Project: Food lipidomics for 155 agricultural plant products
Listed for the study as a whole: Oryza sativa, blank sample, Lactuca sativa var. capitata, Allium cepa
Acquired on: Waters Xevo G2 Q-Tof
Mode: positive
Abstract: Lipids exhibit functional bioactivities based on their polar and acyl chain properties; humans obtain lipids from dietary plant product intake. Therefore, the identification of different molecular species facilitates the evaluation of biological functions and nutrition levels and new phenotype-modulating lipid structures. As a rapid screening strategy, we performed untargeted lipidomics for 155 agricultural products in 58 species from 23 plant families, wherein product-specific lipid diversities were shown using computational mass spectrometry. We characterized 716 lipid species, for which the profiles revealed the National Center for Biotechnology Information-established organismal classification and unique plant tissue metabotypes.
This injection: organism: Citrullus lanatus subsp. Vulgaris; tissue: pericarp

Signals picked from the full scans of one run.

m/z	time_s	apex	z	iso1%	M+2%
690.501	576	3.8e2	-	-	-
624.672	576	4.5e2	-	-	-
407.364	576	3.3e2	-	-	-
968.860	576	3.2e2	-	-	-
170.130	577	1.3e3	-	-	-
111.095	577	4.1e2	-	-	-
1365.410	577	3.3e2	-	-	-
155.121	577	3.7e2	-	-	-
188.958	577	1.4e3	-	-	-
908.802	577	4.0e2	-	-	-
824.760	577	3.4e2	-	-	-
128.107	577	9.7e2	-	-	-
871.571	577	5.3e2	1	53	-
129.100	577	4.3e2	-	-	-
209.079	577	4.2e2	-	-	-
279.160	578	4.0e2	-	-	-
931.850	578	6.5e2	-	-	-
199.166	578	3.3e2	-	-	-
171.133	578	4.2e2	-	-	-
1365.422	578	4.0e2	1	95	-
207.160	578	3.7e2	-	-	-
156.121	579	4.8e2	-	-	-
715.508	579	3.6e2	-	-	-
688.491	579	3.3e2	-	-	-
852.792	579	3.3e2	-	-	-
427.384	579	3.9e2	-	-	-
450.352	580	4.3e2	-	-	-
956.860	580	3.8e2	-	-	-
688.501	580	3.2e2	-	-	-
188.957	580	1.0e3	-	-	-
149.024	580	8.4e2	-	-	-
139.122	580	5.8e2	-	-	-
171.153	580	4.4e2	-	-	-
301.212	580	3.9e2	-	-	-
818.771	580	4.7e2	-	-	-
881.809	580	4.3e2	-	-	-
428.372	580	4.1e2	-	-	-
158.154	581	3.5e2	-	-	-
149.932	581	1.1e3	-	-	-
1006.888	581	4.4e2	-	-	-
